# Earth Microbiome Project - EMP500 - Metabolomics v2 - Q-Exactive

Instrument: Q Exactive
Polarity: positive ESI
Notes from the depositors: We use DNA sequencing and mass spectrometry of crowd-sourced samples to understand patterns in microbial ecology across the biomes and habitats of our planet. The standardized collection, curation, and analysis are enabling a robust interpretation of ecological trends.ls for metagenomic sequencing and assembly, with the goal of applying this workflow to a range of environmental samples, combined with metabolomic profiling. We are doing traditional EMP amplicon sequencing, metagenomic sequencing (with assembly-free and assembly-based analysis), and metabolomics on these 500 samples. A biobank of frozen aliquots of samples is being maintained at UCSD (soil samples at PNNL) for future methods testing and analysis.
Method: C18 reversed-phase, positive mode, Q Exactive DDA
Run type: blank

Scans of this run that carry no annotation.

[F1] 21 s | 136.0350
91.0542/4
97.0077/11
99.0033/18
104.0086/4
111.0232/2
113.0189/39
117.9599/2
122.0193/100
136.0349/31

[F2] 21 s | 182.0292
105.9631/5
114.1368/3
116.9659/10
130.9818/11
136.0759/4
144.9975/10
156.9978/8
159.0132/100
175.0082/5

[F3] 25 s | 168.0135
52.0610/4
75.8844/4
84.9595/5
105.9629/12
116.9660/5
122.0611/4
130.9818/48
140.1070/17
144.9976/100
155.0387/4

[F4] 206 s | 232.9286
84.9599/60
176.9380/100
232.9292/75

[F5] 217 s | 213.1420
88.0763/6
128.1284/6
129.0480/18
130.9573/5
131.0271/7
145.0430/41
147.0235/6
179.0984/8
195.1310/23
213.1419/100

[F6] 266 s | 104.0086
58.0657/26
60.0812/2
60.9582/2
60.9870/4
62.9295/14
78.9973/15
97.0077/100
99.0034/8

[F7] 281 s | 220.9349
89.0474/7
90.9766/100
174.9847/10
197.9996/10
204.1470/40

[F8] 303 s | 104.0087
58.0657/26
60.0814/3
60.9581/4
60.9869/5
62.9294/22
78.9971/14
97.0076/100
99.0031/5

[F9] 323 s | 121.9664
56.9653/25
62.9295/11
70.0129/20
72.9374/2
79.0181/100
88.0232/59
97.0076/8
97.0283/3
104.0086/2
121.9662/11

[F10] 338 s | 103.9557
58.0656/32
60.0813/3
60.9581/2
60.9870/5
62.9295/46
78.9973/14
97.0077/100
99.0034/7

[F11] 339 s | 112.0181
62.8968/4
70.8791/4
70.9421/100
71.9405/6
76.0320/4
83.0939/4
84.0810/5
88.9525/49
89.0021/28
98.0076/15
106.9627/10

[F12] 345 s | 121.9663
56.9653/30
62.9295/9
70.0129/21
71.9407/2
72.9374/2
79.0181/100
88.0233/58
97.0075/7
121.9663/10

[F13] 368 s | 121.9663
56.9653/27
62.9295/7
70.0130/17
79.0181/100
88.0233/47
97.0077/3
121.9660/9

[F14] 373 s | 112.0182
70.9422/100
71.9406/6
88.9526/77
89.0021/42
94.9984/6
98.0073/22
106.9632/25
107.0888/6

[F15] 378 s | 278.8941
64.9779/3
67.0547/2
80.9480/20
81.0702/4
95.0857/3
123.1170/2
145.0284/4
149.0231/4
167.0856/60
177.0701/5
178.0780/5
179.0853/12
195.0806/50
213.0338/2
223.0755/100
233.0603/21
251.0704/49
251.0982/4
251.1075/3

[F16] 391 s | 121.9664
56.9653/27
62.9296/6
70.0129/14
79.0181/100
88.0233/47
97.0287/2
121.9663/9

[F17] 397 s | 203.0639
84.9679/5
111.9685/11
129.9793/9
203.0638/100

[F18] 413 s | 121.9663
56.9653/30
62.9295/7
70.0129/18
79.0181/100
88.0233/50
97.0283/3
121.9662/10

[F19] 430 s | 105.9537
64.9276/100
65.0264/8
66.0343/6
97.0077/30

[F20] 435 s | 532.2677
57.0705/18
263.0467/20
319.1094/40
375.1718/100
431.2348/36
487.2971/17
532.2645/27

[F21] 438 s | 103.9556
58.0656/31
60.0812/4
62.9294/100
97.0077/14

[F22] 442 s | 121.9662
56.9653/27
62.9294/14
70.0128/13
79.0181/100
88.0232/49
103.9556/3
121.9663/14

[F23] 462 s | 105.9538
60.0249/3
64.9277/100
65.0265/16
66.0342/9
97.0078/6

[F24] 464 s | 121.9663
56.9653/29
61.0077/5
62.9295/15
70.0129/16
72.9375/3
79.0181/100
88.0232/47
121.9662/24

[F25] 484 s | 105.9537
64.9276/100
65.0264/13
66.0343/10

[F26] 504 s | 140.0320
57.9352/7
74.0967/100
98.9612/5
98.9844/9
106.9373/3
109.9669/3
114.0894/10
116.9719/51

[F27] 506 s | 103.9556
58.0656/18
60.0812/7
62.9294/100

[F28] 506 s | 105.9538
64.9276/100
65.0264/13
66.0341/4
73.0787/3
91.9149/3

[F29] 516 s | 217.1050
59.0111/4
80.9480/100
90.9765/34
97.1027/5
103.9785/5
131.0855/6
217.1048/50

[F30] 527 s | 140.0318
57.9353/5
74.0967/100
114.0890/8
116.9721/32
119.0766/3

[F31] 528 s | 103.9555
58.0657/14
60.0813/4
62.9295/100

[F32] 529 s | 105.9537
64.9277/100
65.0263/11
66.0343/7

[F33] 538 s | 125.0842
83.0607/7
84.0446/21
84.0560/7
84.0637/10
116.9719/11
125.0825/100

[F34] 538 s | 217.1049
70.9079/4
74.0160/4
80.9480/100
90.9767/32
125.8918/5
164.9595/4
217.1044/61

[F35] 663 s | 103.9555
57.5705/4
62.9295/100
84.6014/4

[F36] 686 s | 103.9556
62.9295/100
69.3834/3
70.6111/3
77.6847/3
88.4980/4
90.5419/3
98.5797/3

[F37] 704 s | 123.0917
67.0547/1
82.0653/3
83.0607/2
85.8744/1
123.0917/100

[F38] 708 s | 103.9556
60.0813/8
62.9295/100

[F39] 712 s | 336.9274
64.9778/100
200.9518/13

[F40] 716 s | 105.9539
60.9869/6
64.9277/76
78.9973/15
97.0077/100
99.0033/11
